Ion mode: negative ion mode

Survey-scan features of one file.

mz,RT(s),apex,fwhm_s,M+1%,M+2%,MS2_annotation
428.215,99,9.3e6,4,19,-,C18H30N5O7-
217.119,100,1.9e7,4,10,-,
119.034,101,1.0e7,21,-,-,C4H7O4-
164.071,101,1.0e8,18,13,-,C9H11NO2 [M-H]-
133.013,101,9.3e7,16,5,1,
116.928,101,5.4e7,42,-,-,
115.920,101,2.2e7,19,-,-,
216.051,101,1.5e7,20,10,-,C8H10NO6-
115.003,101,7.8e6,14,-,-,
117.928,101,7.3e6,35,11,-,
100.933,101,7.2e6,23,-,-,
244.130,102,1.3e7,9,-,-,C10H18N3O4-
153.031,102,7.7e6,5,-,-,
188.092,103,2.5e7,11,10,-,C8H14NO4-
89.023,103,3.2e7,58,-,-,
232.059,106,7.2e6,14,-,-,C9H11NO2 [M-H+HCOONa]-
227.960,107,7.4e6,22,-,-,
201.033,108,7.2e6,8,10,-,C7H9N2O3S-
548.103,111,9.6e6,3,14,-,
241.083,111,2.0e7,11,11,-,
428.215,112,1.5e7,4,20,-,C18H30N5O7-
572.114,114,2.7e7,4,23,5,
364.199,114,1.8e7,7,21,-,C17H26N5O4-
549.087,114,1.3e7,5,21,-,
395.205,114,1.1e7,5,16,-,C17H27N6O5-
316.188,114,7.4e6,9,16,-,C14H26N3O5-
429.199,116,1.7e7,6,16,-,
345.178,116,2.8e7,5,16,2,
326.125,116,2.0e7,10,18,2,
644.308,116,8.3e6,3,33,7,
302.136,117,2.0e7,7,13,-,C12H20N3O6-
460.205,120,1.4e7,6,22,4,
611.137,121,7.0e6,5,26,-,
354.131,122,8.2e6,6,17,-,C15H20N3O7-
156.066,123,9.1e6,8,7,-,C7H11NO3 [M-H]-
595.142,123,8.3e6,4,25,-,
91.003,123,3.6e7,113,-,-,
332.183,123,3.6e7,6,16,2,
388.172,123,2.6e7,6,18,3,C16H26N3O8-
318.167,124,2.8e7,6,16,2,
316.188,124,2.1e7,5,16,-,
288.157,124,9.7e6,8,13,-,
342.167,125,2.7e7,5,16,2,C15H24N3O6-
314.136,125,1.1e7,5,14,-,C13H20N3O6-
201.124,125,7.8e6,7,12,-,
588.109,125,6.9e6,5,26,-,
225.088,125,1.1e8,6,13,1,C10H13N2O4-
227.140,127,1.3e7,6,12,-,
385.209,127,1.1e7,4,17,-,C17H29N4O6-
525.231,127,6.2e7,5,26,5,C22H33N6O9-
187.108,127,2.4e7,8,10,-,C8H15N2O3-
246.044,127,1.2e7,9,11,-,C9H12NO5S-
213.088,129,2.0e7,6,10,-,C9H13N2O4-
347.037,129,1.2e7,6,16,10,C12H15N2O6S2-
673.316,129,8.7e6,4,34,8,
218.103,132,4.3e7,5,11,-,
245.114,132,1.3e7,7,13,-,C10H17N2O5-
357.080,133,2.4e7,9,13,9,
435.188,134,2.9e7,4,23,4,
845.272,134,1.1e7,5,40,12,
427.096,134,9.9e6,8,15,9,
330.167,135,2.1e7,5,15,-,
499.252,135,2.7e7,4,25,4,C21H35N6O8-
475.204,136,4.6e7,5,22,5,C19H31N4O10-
618.262,136,2.2e7,4,31,7,C25H40N5O13-
277.119,137,1.1e7,5,16,-,
229.156,137,3.4e7,4,12,-,C11H21N2O3-
342.167,137,2.4e7,4,18,-,
416.131,138,1.1e8,15,-,-,
461.189,138,1.4e7,6,20,4,
153.018,138,1.3e7,7,9,-,
544.226,139,4.3e7,6,26,6,
524.247,140,5.7e7,4,24,5,
580.310,141,4.9e7,4,32,6,
417.135,141,2.0e7,14,-,-,
301.141,142,9.4e6,5,12,-,C13H21N2O6-
216.087,142,7.9e6,6,11,-,C9H14NO5-
406.162,142,2.3e7,4,22,3,
227.140,142,1.4e7,16,12,-,C11H19N2O3-
517.215,145,9.7e7,4,26,6,C21H33N4O11-
284.125,145,2.3e7,5,14,-,C12H18N3O5-
651.347,145,9.5e6,3,35,8,
328.151,145,1.0e8,5,17,2,
382.100,145,1.0e7,5,17,-,S-N6-succinyladenosine; C14H17N5O8 [M-H]-
428.078,145,8.9e6,7,23,6,
391.209,146,1.1e7,10,22,-,
330.203,146,1.3e7,4,17,-,
617.241,148,8.5e6,4,18,-,
586.284,148,3.0e7,3,26,5,
117.055,148,2.8e7,6,7,-,C5H9O3-
272.024,148,1.8e7,10,12,5,C10H10NO6S-
688.352,148,1.4e7,3,34,7,C38H47FN5O6-
291.099,149,1.1e7,6,15,-,
677.337,150,3.8e7,4,34,8,
221.093,150,1.2e7,4,12,-,C11H13N2O3-
144.066,150,7.6e6,6,8,-,C6H10NO3-
383.059,150,1.2e7,7,15,9,
578.688,151,9.1e6,3,18,-,
550.215,151,1.1e8,4,29,6,
344.183,152,4.4e7,4,16,2,
291.146,152,2.1e7,4,16,-,
215.103,152,1.2e7,5,8,-,C9H15N2O4-
375.141,152,7.0e6,9,14,-,
203.082,153,5.1e7,5,13,-,
388.118,154,1.7e7,4,17,-,
442.230,154,9.6e7,3,21,3,
374.157,154,3.5e7,5,16,3,C15H24N3O8-
191.019,154,3.0e7,42,7,-,Citric acid; C6H8O7 [M-H]-
516.231,154,1.3e7,3,17,-,
673.268,155,8.5e7,3,32,8,
400.220,155,3.2e7,5,19,3,C17H30N5O6-
543.278,156,1.2e7,3,28,-,
426.236,156,9.8e7,4,24,3,
559.273,157,5.2e7,3,27,6,
626.297,157,2.5e7,3,32,8,
316.151,157,1.4e7,4,14,-,C13H22N3O6-
227.103,157,4.4e8,4,12,1,C10H15N2O4-
259.076,157,1.7e8,4,13,5,C10H15N2O4S-
183.113,157,6.0e7,4,11,-,C9H15N2O2-
455.215,157,5.6e7,3,24,5,
487.186,157,2.7e7,3,22,6,
215.086,157,1.7e7,3,-,-,
327.029,157,1.5e7,5,17,-,
704.329,157,8.7e6,3,39,11,
373.209,158,1.6e7,3,17,-,
355.162,158,9.2e6,3,17,-,C15H23N4O6-
343.162,158,9.2e6,4,15,-,C14H23N4O6-
96.959,159,2.0e7,61,-,-,
198.032,159,1.8e7,4,9,34,C9H9ClNO2-
560.256,159,2.0e7,4,26,-,
412.220,160,2.5e7,3,19,-,C18H30N5O6-
470.189,160,1.8e7,3,20,-,
503.199,160,8.0e6,10,21,-,
501.231,160,7.7e6,3,29,-,
613.266,161,1.4e7,3,29,-,
580.202,161,1.1e7,4,24,-,
500.236,161,8.1e6,4,-,-,
657.321,161,1.5e7,3,31,8,
457.158,161,7.7e6,4,21,-,
573.251,162,1.7e7,4,22,6,
676.306,162,1.2e7,5,33,-,
416.167,163,1.0e7,3,16,-,
540.231,164,8.3e6,3,26,-,
210.044,164,1.7e7,7,7,5,C6H12NO5S-
847.333,164,9.6e6,3,43,12,
291.099,165,3.0e7,3,17,-,
587.268,165,1.8e7,3,27,7,
320.162,165,1.2e7,3,17,-,C16H22N3O4-
388.173,165,7.8e6,3,14,-,C16H26N3O8-
709.245,166,8.1e6,3,33,-,
222.077,166,7.6e6,4,10,-,
375.141,167,1.1e7,5,15,-,
358.198,167,1.3e7,4,19,-,
300.018,168,3.2e7,6,13,5,C11H10NO7S-
540.279,168,2.0e7,3,26,5,
387.225,168,9.6e6,3,17,-,
274.120,169,8.2e6,3,18,-,
588.198,169,5.8e7,3,29,7,
447.192,169,1.0e7,4,22,-,
489.202,170,4.1e7,3,23,4,C20H33N4O8S-
592.229,170,9.2e6,3,29,8,
569.257,171,2.9e7,3,27,-,
661.257,171,2.3e7,5,31,-,
356.146,171,1.6e7,5,17,-,C15H22N3O7-
445.230,171,1.1e7,3,20,-,
558.205,171,8.9e6,3,22,-,
502.215,171,2.6e7,3,23,5,
668.289,171,9.3e6,6,36,9,
281.124,172,1.1e7,3,12,-,
328.151,172,4.8e7,5,15,2,C14H22N3O6-
604.247,173,1.1e7,3,24,7,
526.215,173,8.9e6,3,25,-,
506.237,174,1.3e8,3,28,5,
475.223,174,1.2e7,3,24,-,
459.155,175,3.8e7,3,22,5,C18H27N4O8S-
383.230,175,2.5e7,3,21,-,C18H31N4O5-
660.311,176,2.0e7,3,33,7,
457.194,176,8.7e6,3,21,-,
655.258,177,1.2e8,3,33,8,
356.129,177,7.4e6,4,19,14,
461.189,177,7.3e6,15,22,-,
443.178,177,7.4e7,12,-,-,
484.277,178,1.8e7,4,25,-,
326.208,179,1.1e7,8,15,-,C16H28N3O4-
548.247,179,2.6e7,3,28,4,
691.234,179,2.2e7,3,31,9,
444.182,179,1.6e7,11,-,-,
569.293,179,1.5e7,3,30,5,
576.270,180,1.9e7,3,27,7,
370.162,180,9.4e6,3,16,-,C16H24N3O7-
356.146,181,2.5e7,3,16,-,C15H22N3O7-
453.198,181,3.3e8,4,24,5,
472.241,181,2.1e7,3,24,3,C20H34N5O8-
468.282,181,1.1e7,3,25,-,C22H38N5O6-
755.358,181,9.8e6,4,35,10,
604.247,182,3.6e7,3,28,7,C24H38N5O13-
175.061,182,4.1e7,4,8,-,2-Isopropylmalic acid; C7H12O5 [M-H]-
246.044,182,1.4e7,5,11,7,C9H12NO5S-
541.215,182,8.7e6,7,28,10,
425.204,183,1.7e7,3,21,-,C19H29N4O7-
